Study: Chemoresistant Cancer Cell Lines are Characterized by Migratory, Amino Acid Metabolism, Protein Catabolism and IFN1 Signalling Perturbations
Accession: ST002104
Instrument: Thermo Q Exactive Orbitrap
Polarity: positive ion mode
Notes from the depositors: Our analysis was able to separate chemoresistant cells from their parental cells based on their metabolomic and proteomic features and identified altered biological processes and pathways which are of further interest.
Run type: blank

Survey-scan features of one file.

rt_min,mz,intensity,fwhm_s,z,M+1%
26.04,317.042,7.7e4,24,-,-
26.06,154.087,7.6e4,8,-,-
26.06,138.055,7.0e4,7,-,-
26.07,250.188,1.0e5,28,-,-
26.09,203.164,7.6e5,175,-,-
26.09,198.906,1.0e5,19,-,-
26.09,141.091,8.1e4,28,-,-
26.11,221.898,1.1e5,46,-,-
26.11,158.097,8.3e4,16,-,-
26.12,158.117,8.6e4,15,-,-
26.12,269.194,7.9e4,30,-,-
26.14,204.168,1.5e5,138,-,-
26.14,212.009,1.5e5,20,-,-
26.14,173.129,1.4e5,16,-,-
26.14,153.091,8.3e4,12,-,-
26.14,173.117,7.7e4,17,-,-
26.15,139.969,1.6e5,57,-,-
26.15,103.951,8.5e4,9,-,-
26.15,324.826,8.0e4,12,-,-
26.17,97.991,1.0e6,10,-,-
26.17,236.898,7.8e4,19,-,-
26.19,279.159,7.5e4,22,-,-
26.20,313.175,7.3e4,35,-,-
26.22,182.023,1.4e5,13,-,-
26.22,103.951,7.6e4,7,-,-
26.23,145.001,2.3e5,6,-,-
26.23,144.967,2.1e5,41,-,-
26.23,147.000,1.0e5,9,-,-
26.23,277.179,7.7e4,18,-,-
26.25,144.935,1.0e5,54,-,-
26.25,213.901,7.5e4,8,-,-
26.25,193.134,7.4e4,16,-,-
26.28,198.001,8.5e4,15,-,-
26.28,256.165,7.9e4,10,-,-
26.30,212.061,4.3e5,17,-,-
26.30,212.134,2.6e5,12,-,-
26.30,233.927,1.0e5,10,-,-
26.30,146.960,9.6e4,17,-,-
26.30,330.123,7.9e4,10,-,-
26.31,212.018,1.8e5,10,-,-
26.31,258.155,1.0e5,50,-,-
26.31,472.356,8.1e4,10,-,-
26.31,204.123,7.1e4,7,-,-
26.34,130.933,1.4e5,25,-,-
26.34,227.139,7.6e4,8,-,-
26.34,197.017,7.0e4,31,-,-
26.34,173.017,7.0e4,8,-,-
26.36,231.134,9.0e4,11,-,-
26.36,370.012,8.7e4,18,-,-
26.38,144.959,1.3e5,10,-,-
26.38,168.147,1.1e5,13,-,-
26.38,169.872,1.0e5,53,-,-
26.39,97.991,1.2e6,21,-,-
26.39,212.122,3.4e5,10,-,-
26.39,88.075,2.4e5,9,-,-
26.39,144.998,1.5e5,8,-,-
26.39,251.164,9.7e4,43,-,-
26.39,143.964,8.4e4,45,-,-
26.39,144.102,8.1e4,14,-,-
26.41,162.929,2.2e5,66,-,-
26.41,171.870,1.2e5,99,-,-
26.41,196.133,8.7e4,76,-,-
26.41,322.828,8.3e4,35,-,-
26.46,471.353,1.8e5,51,-,-
26.46,389.778,9.7e4,38,-,-
26.46,198.001,8.5e4,22,-,-
26.46,186.149,7.3e4,23,-,-
26.46,127.039,7.3e4,7,-,-
26.46,195.926,7.0e4,11,-,-
26.49,146.992,1.1e5,8,-,-
26.50,211.903,8.3e4,8,-,-
26.52,212.014,1.9e5,8,-,-
26.52,245.186,8.1e4,16,-,-
26.55,132.066,1.1e5,57,-,-
26.57,285.227,8.3e4,7,-,-
26.58,116.002,1.5e5,79,-,-
26.60,212.147,9.7e4,15,-,-
26.60,260.863,8.4e4,7,-,-
26.62,212.009,1.5e5,12,-,-
26.62,145.027,1.1e5,23,-,-
26.62,419.056,8.8e4,35,-,-
26.62,210.169,7.8e4,28,-,-
26.63,88.076,2.5e5,11,-,-
26.63,221.194,2.1e5,96,-,-
26.63,212.181,1.7e5,9,-,-
26.63,196.133,1.0e5,10,-,-
26.63,134.081,8.6e4,20,-,-
26.63,144.938,8.2e4,9,-,-
26.63,189.058,7.2e4,12,-,-
26.65,185.154,1.0e6,190,-,-
26.65,160.916,2.0e5,46,-,-
26.65,140.997,1.8e5,42,-,-
26.65,250.188,1.1e5,27,-,-
26.65,141.051,7.8e4,8,-,-
26.65,174.113,7.2e4,8,-,-
26.66,308.218,9.4e4,27,-,-
26.68,212.128,4.5e5,8,-,-
26.68,102.055,4.2e5,180,-,-
26.68,144.961,1.6e5,27,-,-
26.68,233.967,8.9e4,13,-,-
